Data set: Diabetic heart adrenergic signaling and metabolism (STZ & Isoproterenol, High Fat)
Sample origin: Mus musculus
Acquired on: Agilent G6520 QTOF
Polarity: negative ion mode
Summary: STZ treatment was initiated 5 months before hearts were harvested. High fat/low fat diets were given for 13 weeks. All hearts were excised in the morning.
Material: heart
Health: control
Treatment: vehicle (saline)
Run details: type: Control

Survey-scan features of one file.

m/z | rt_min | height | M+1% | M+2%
338.874 | 20.67 | 2.0e3 | - | -
432.808 | 20.67 | 1.9e3 | - | -
276.874 | 20.67 | 1.5e3 | - | -
693.952 | 20.67 | 8.6e2 | - | -
560.050 | 20.69 | 8.5e2 | - | -
256.887 | 20.71 | 8.2e2 | - | -
390.853 | 20.72 | 2.9e3 | - | -
200.938 | 20.72 | 9.0e2 | - | -
372.843 | 20.74 | 4.2e3 | 24 | -
398.838 | 20.74 | 1.2e3 | - | -
196.908 | 20.74 | 1.0e3 | - | -
316.871 | 20.74 | 8.1e2 | - | -
116.950 | 20.76 | 8.3e2 | - | -
313.878 | 20.77 | 1.8e3 | - | -
262.994 | 20.79 | 3.6e3 | - | -
235.903 | 20.79 | 1.7e3 | - | -
253.913 | 20.79 | 9.8e2 | - | -
152.920 | 20.79 | 8.8e2 | - | -
178.959 | 20.79 | 8.7e2 | - | -
194.897 | 20.81 | 3.1e3 | - | -
354.837 | 20.81 | 1.6e3 | - | -
396.845 | 20.82 | 1.2e3 | - | -
134.893 | 20.86 | 1.0e3 | - | -
487.260 | 20.87 | 1.3e3 | - | -
274.871 | 20.87 | 1.1e3 | - | -
295.869 | 20.87 | 1.0e3 | - | -
384.955 | 20.87 | 8.0e2 | - | -
350.845 | 20.89 | 8.6e2 | - | -
364.877 | 20.89 | 8.1e2 | - | -
306.064 | 20.91 | 4.0e3 | - | -
196.899 | 20.92 | 1.5e3 | - | -
332.849 | 20.92 | 9.2e2 | - | -
959.943 | 20.96 | 7.9e2 | - | -
332.845 | 20.99 | 1.3e3 | - | -
138.934 | 20.99 | 1.0e3 | - | -
433.280 | 21.04 | 2.0e3 | 34 | -
173.949 | 21.04 | 1.3e3 | - | -
134.888 | 21.06 | 1.0e3 | - | -
112.931 | 21.09 | 1.1e3 | - | -
210.921 | 21.11 | 2.2e3 | - | -
